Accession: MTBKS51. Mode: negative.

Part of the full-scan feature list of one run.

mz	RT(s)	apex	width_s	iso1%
649.895	60	3.3e1	4	-
247.843	62	5.6e1	10	-
926.968	62	3.8e1	5	-
143.000	63	3.6e1	5	-
379.038	64	6.0e1	4	-
792.043	65	6.3e1	4	-
142.997	65	3.2e1	16	-
436.039	66	4.2e1	5	-
248.852	66	3.5e1	9	-
526.916	66	3.3e1	3	-
175.024	72	3.9e1	11	-
520.945	77	4.4e1	3	-
424.021	77	4.9e2	5	16
423.030	77	4.9e2	3	-
358.027	77	1.0e2	2	-
346.052	78	7.8e1	4	-
643.165	78	4.0e1	2	-
338.076	80	4.1e1	5	-
337.077	81	1.3e2	6	-
308.081	83	3.3e1	4	-
436.038	83	3.2e1	5	-
565.046	84	5.0e1	12	-
137.009	84	4.4e1	28	-
358.986	86	2.7e2	7	-
359.995	86	1.8e2	11	-
344.033	87	1.3e2	9	-
651.107	87	5.0e1	6	30
160.008	87	3.8e1	10	-
314.996	87	3.1e1	7	-
143.045	87	7.8e1	9	-
128.035	87	7.6e1	9	-
306.074	88	7.2e2	9	16
666.069	88	2.2e2	7	63
272.088	88	2.1e2	8	-
210.088	88	7.2e1	9	-
637.119	88	6.1e1	6	26
288.067	88	7.4e1	8	-
179.045	88	5.3e1	10	-
338.068	88	4.6e1	7	-
651.124	88	4.2e1	5	-
254.077	89	1.4e2	7	-
328.058	89	3.2e1	8	-
669.086	89	4.4e1	6	-
358.018	90	4.6e1	6	-
540.051	92	3.0e2	6	-
376.038	93	4.1e1	11	-
541.055	94	5.4e1	7	-
436.040	98	1.4e2	10	-
358.024	101	4.7e1	4	-
358.028	102	5.7e1	6	-
137.009	104	5.0e1	10	6
128.034	104	3.4e1	8	-
137.011	107	4.3e1	8	-
330.121	110	1.0e2	3	-
935.275	111	4.7e1	4	-
763.211	112	7.7e1	2	-
611.142	114	4.9e2	4	27
664.051	114	5.5e1	3	-
665.063	114	5.4e1	5	-
180.065	114	3.1e1	4	-
631.175	114	4.2e1	2	-
1241.384	116	6.7e1	3	-
763.208	119	8.7e1	3	-
645.180	119	5.8e1	3	-
450.051	121	6.1e1	5	-
137.008	121	4.6e1	14	-
647.202	121	1.3e2	4	-
685.184	123	6.9e1	4	27
1079.332	124	4.9e1	5	49
161.044	125	3.4e1	4	-
645.190	126	6.3e1	4	-
137.010	127	4.7e1	29	-
340.124	131	8.1e1	3	-
536.110	139	6.1e2	3	-
590.030	139	4.7e1	3	-
464.073	144	1.7e2	2	-
341.091	147	9.4e1	2	-
303.075	148	6.2e1	3	-
432.005	152	5.0e1	3	-
116.928	153	3.6e1	48	-
147.044	154	3.6e1	3	-
479.042	155	9.6e1	3	-
406.019	155	2.1e3	2	-
408.027	155	4.5e2	3	-
407.033	155	4.2e2	3	-
422.024	155	3.7e2	3	-
504.948	155	8.6e1	3	-
477.019	155	7.2e1	3	-
424.024	155	6.7e1	5	-
423.034	155	5.9e1	3	-
410.029	155	3.7e1	3	-
382.105	159	4.8e1	4	-
322.097	160	8.7e1	3	-
374.056	161	2.1e2	3	-
404.007	170	6.2e1	3	-
137.009	170	4.9e1	31	-
478.084	172	1.2e3	3	19
385.117	175	5.0e1	3	-
116.929	175	3.5e1	18	-
533.154	176	7.9e1	3	-
727.191	178	2.3e2	3	-
728.204	179	6.3e1	4	-
420.044	188	7.2e2	3	-
436.041	188	3.4e2	3	17
508.096	189	2.3e2	3	-
323.132	190	6.9e2	3	15
429.984	192	6.3e1	3	-
285.057	193	6.8e2	5	-
153.019	193	3.8e1	4	-
161.081	193	3.7e1	3	-
287.066	193	3.4e1	2	-
371.096	193	1.6e2	2	-
203.084	193	4.9e1	2	-
137.010	195	5.1e1	22	-
552.184	198	8.4e1	5	-
591.021	203	4.3e2	3	25
1038.128	203	2.5e2	2	37
545.017	203	4.6e1	3	-
1043.133	203	3.1e1	3	-
493.091	203	3.2e3	3	-
494.097	203	2.8e3	3	15
428.105	203	3.8e2	3	-
986.218	203	1.4e2	3	-
987.207	203	1.3e2	5	-
492.626	203	8.2e1	2	-
642.984	203	6.6e1	3	-
371.100	203	6.5e1	5	-
563.037	203	5.0e1	2	-
491.621	203	4.9e1	4	-
993.077	204	2.4e2	3	-
572.061	204	1.6e2	4	20
941.170	204	1.4e2	3	-
290.987	204	6.2e1	2	-
1488.182	204	5.5e1	2	-
430.101	204	3.4e1	3	-
479.045	204	1.9e2	4	-
948.023	204	1.5e2	2	-
895.112	204	1.5e2	2	-
917.097	204	7.8e1	3	-
995.081	204	6.6e1	3	-
463.053	204	6.2e1	4	-
248.846	204	4.7e1	4	-
447.554	204	4.2e1	2	-
477.032	204	3.8e1	3	-
517.992	204	3.5e1	4	-
546.980	205	6.2e1	2	-
481.052	205	5.4e1	4	-
951.025	205	3.9e1	3	-
451.049	205	2.5e2	6	-
537.193	206	9.1e1	3	-
223.061	206	2.9e2	3	-
769.212	206	3.4e1	3	-
530.042	207	4.3e1	3	-
551.171	209	6.1e1	4	-
160.041	210	5.0e1	3	-
388.076	212	1.6e2	3	-
446.110	213	6.3e1	2	-
277.121	213	3.3e1	4	-
137.009	217	4.6e1	18	-
521.199	221	6.3e1	3	-
683.247	221	4.9e1	4	-
508.100	222	1.0e2	3	18
771.199	224	2.9e2	3	37
739.205	225	1.3e3	3	36
838.131	225	8.3e1	3	-
1134.315	225	4.4e1	3	-
443.999	226	7.4e1	3	-
450.054	228	6.7e1	4	-
434.058	228	5.7e1	3	-
365.149	228	3.3e1	3	-
422.066	229	3.3e1	4	-
531.040	230	2.8e2	4	27
473.085	230	6.8e1	4	-
526.040	230	5.5e1	5	-
386.112	230	1.4e3	4	-
205.044	230	1.2e3	2	-
223.057	230	1.1e3	3	-
824.145	230	7.7e2	3	51
247.060	230	4.9e2	4	-
1210.270	230	4.7e2	3	77
206.055	230	2.3e2	4	16
771.229	230	2.2e2	2	48
164.046	230	1.7e2	2	-
325.092	230	1.7e2	4	-
265.071	230	1.7e2	5	-
224.065	230	1.6e2	5	-
501.085	230	1.1e2	5	-
795.192	230	9.1e1	2	-
1596.378	230	8.8e1	3	-
427.102	230	5.5e1	3	-
860.132	230	4.9e1	4	-
1181.329	230	3.5e1	3	-
862.125	230	3.3e1	2	-
530.035	231	4.8e2	4	-
871.162	231	3.4e2	3	38
387.126	231	3.0e2	5	-
190.025	231	3.0e2	4	14
551.175	231	2.2e2	5	35
265.076	231	2.0e2	4	-
769.214	231	1.2e2	4	-
179.070	231	6.4e1	4	-
485.036	231	6.3e1	4	47
116.928	231	6.1e1	13	-
221.082	231	5.6e1	4	-
502.059	231	3.4e1	5	-
305.971	231	3.2e1	4	-
581.183	232	5.5e1	4	-
468.153	233	1.1e2	3	-
232.075	234	1.4e2	4	-
233.069	234	1.1e2	3	-
549.084	234	3.7e1	3	-
478.063	236	8.0e2	3	-
479.064	236	4.9e2	3	24
509.058	236	1.8e2	3	19
575.978	236	1.3e2	3	27
493.059	236	8.9e1	4	-
483.059	236	5.5e1	3	-
506.118	236	3.6e2	3	25
193.051	237	6.1e1	4	-
389.125	237	2.8e2	4	29
551.176	237	1.8e2	3	37
577.157	238	4.8e1	3	-
990.205	238	3.3e1	2	-
484.031	238	2.6e2	4	46
530.033	238	6.8e1	2	-
755.199	239	1.7e3	3	36
386.118	239	5.1e2	3	-
205.048	239	4.8e2	4	-
223.060	239	4.4e2	3	-
824.148	239	3.0e2	3	66
247.061	239	2.0e2	3	-
190.027	239	9.6e1	4	-
265.076	239	7.2e1	4	-
164.048	239	6.1e1	3	-
474.000	239	6.1e1	3	-
610.155	239	4.5e1	3	27
873.144	239	3.6e1	4	-
681.238	240	8.7e1	3	47
808.109	240	5.8e1	3	-
667.192	240	5.9e1	5	-
431.191	242	3.4e2	3	24
385.186	242	2.4e2	2	-
551.173	242	9.8e1	4	-
193.051	242	1.3e2	3	-
195.067	242	4.3e1	2	-
650.089	243	6.3e1	3	-
369.084	243	2.7e2	5	-
747.235	246	3.3e1	5	-
755.207	247	9.5e1	4	-
551.175	248	5.6e1	8	33
369.086	250	1.1e2	4	-
369.081	250	1.7e2	4	-
460.127	250	9.7e1	3	-
137.012	252	4.9e1	9	-
533.164	252	7.9e1	3	-
209.043	252	4.2e1	3	-
1033.381	253	8.4e1	3	48
389.125	255	1.0e2	3	-
591.257	255	4.0e1	5	-
593.150	256	7.0e2	4	31
322.096	256	1.6e2	3	-
137.008	256	4.7e1	10	-
692.069	256	4.6e1	4	-
323.092	256	4.6e1	3	-
420.033	257	6.8e1	4	-
116.929	258	4.7e1	24	-
581.179	259	3.7e1	4	-
535.189	259	7.0e1	4	-
581.190	259	4.0e1	3	-
943.346	261	5.3e1	5	57
753.226	262	1.5e2	4	45
480.094	263	4.7e1	3	-
582.093	264	1.0e2	4	23
359.147	266	3.5e1	3	-
739.207	266	2.9e2	4	36
419.136	266	4.5e1	3	-
137.007	267	4.5e1	6	-
480.055	271	2.4e3	4	-
481.065	271	5.9e2	3	-
482.063	271	3.8e2	3	20
509.055	271	1.1e2	3	-
578.983	271	1.0e2	3	-
385.151	271	6.7e1	4	-
446.043	271	5.6e2	3	-
478.064	271	5.6e2	3	-
447.051	271	3.6e2	3	-
479.062	271	3.4e2	4	-
448.063	271	2.4e2	3	-
464.072	272	9.2e1	4	-
431.190	273	4.3e2	3	23
530.110	273	2.1e2	3	-
531.107	274	5.3e1	2	-
510.044	274	3.3e1	3	-
577.150	277	2.4e3	4	29
677.079	277	1.1e2	3	34
565.192	280	1.5e2	4	-
385.117	280	3.7e1	4	-
618.104	280	3.7e1	3	-
329.140	282	1.5e2	3	17
359.150	282	8.4e1	3	-
522.211	282	5.6e1	4	-
521.201	282	1.6e2	4	-
620.119	282	4.8e1	4	62
871.317	283	7.7e1	4	-
137.009	286	5.6e1	22	-
857.353	286	3.5e1	4	-
856.325	287	1.1e2	4	-
717.271	287	7.7e1	9	-
533.168	287	9.3e1	4	-
1017.384	290	8.4e1	5	51
565.193	292	3.5e1	3	-
510.191	293	5.9e1	4	48
732.059	294	1.4e3	3	54
483.994	294	3.0e2	5	23
309.100	294	7.9e1	3	-
649.175	294	6.8e1	7	51
340.074	294	6.3e1	4	-
223.046	294	1.8e3	2	-
164.045	294	5.5e2	4	-
224.065	294	4.3e2	3	-
438.996	294	3.4e2	4	28
339.072	294	3.2e2	3	19
703.108	294	3.2e2	4	37
730.052	294	2.7e2	4	-
208.036	294	2.2e2	4	20
731.057	294	2.2e2	3	-
179.070	294	2.1e2	5	9
735.073	294	2.0e2	3	32
115.003	294	1.1e2	3	-
455.045	294	5.5e1	3	-
768.039	294	5.0e1	4	33
137.010	294	4.3e1	16	-
147.044	294	4.0e1	4	-
163.040	294	3.9e1	4	-
748.055	294	3.5e1	3	-
695.143	294	3.2e1	2	-
677.132	295	9.1e2	5	38
456.002	295	1.4e2	5	-
701.120	295	1.3e2	4	63
222.052	295	9.6e1	4	-
421.993	295	9.3e1	4	33
149.025	295	8.9e1	7	-
165.052	295	8.8e1	3	-
178.064	295	4.1e1	9	-
1075.136	295	3.4e1	3	-
239.056	295	3.3e1	3	-
848.987	295	3.3e1	5	-
427.100	295	2.2e2	9	-
1071.147	295	3.5e1	3	-
577.151	297	1.4e2	4	31
116.928	297	6.7e1	39	-
717.070	298	3.6e1	4	-
223.055	299	8.4e2	4	-
115.003	299	1.5e2	4	-
165.050	299	5.4e1	2	-
187.943	299	4.4e1	3	-
401.120	299	4.1e1	5	-
133.013	299	3.3e2	4	6
731.050	299	1.2e2	5	-
533.164	299	8.3e1	4	-
420.987	299	4.8e1	3	-
428.110	299	3.6e1	7	-
143.951	299	3.4e1	3	-
143.954	300	3.6e1	4	-
357.136	303	5.2e1	4	-
519.176	304	3.7e1	2	-
469.210	308	1.1e2	4	-
409.185	308	3.2e1	5	-
353.102	312	5.1e1	4	-
439.162	312	4.1e1	2	-
235.099	312	3.9e1	4	-
577.155	314	4.6e1	8	-
116.928	315	7.3e1	27	-
501.164	316	9.1e1	2	-
500.157	317	7.0e1	4	-
462.091	317	6.7e2	4	21
478.087	317	5.1e2	4	22
137.009	320	4.2e1	17	-
235.098	321	5.3e1	4	-
837.321	322	4.0e1	6	-
591.167	326	7.2e2	4	31
500.157	326	8.4e1	5	-
736.090	326	5.0e1	6	-
137.009	332	4.6e1	8	-
757.233	336	3.6e1	8	33
137.009	341	4.5e1	7	-
543.174	342	4.8e1	7	-
508.097	343	8.1e1	5	-
736.094	345	8.4e1	6	-
591.168	345	8.2e2	6	31
691.093	346	3.7e1	6	39
464.102	352	5.7e1	5	-
851.340	356	6.7e1	4	-
835.333	359	9.5e1	7	48
478.104	360	9.9e2	6	18
494.098	360	2.6e2	4	-
577.024	360	3.9e1	4	-
492.098	360	1.3e3	8	-
477.105	360	1.0e3	6	-
494.103	360	2.5e2	7	19
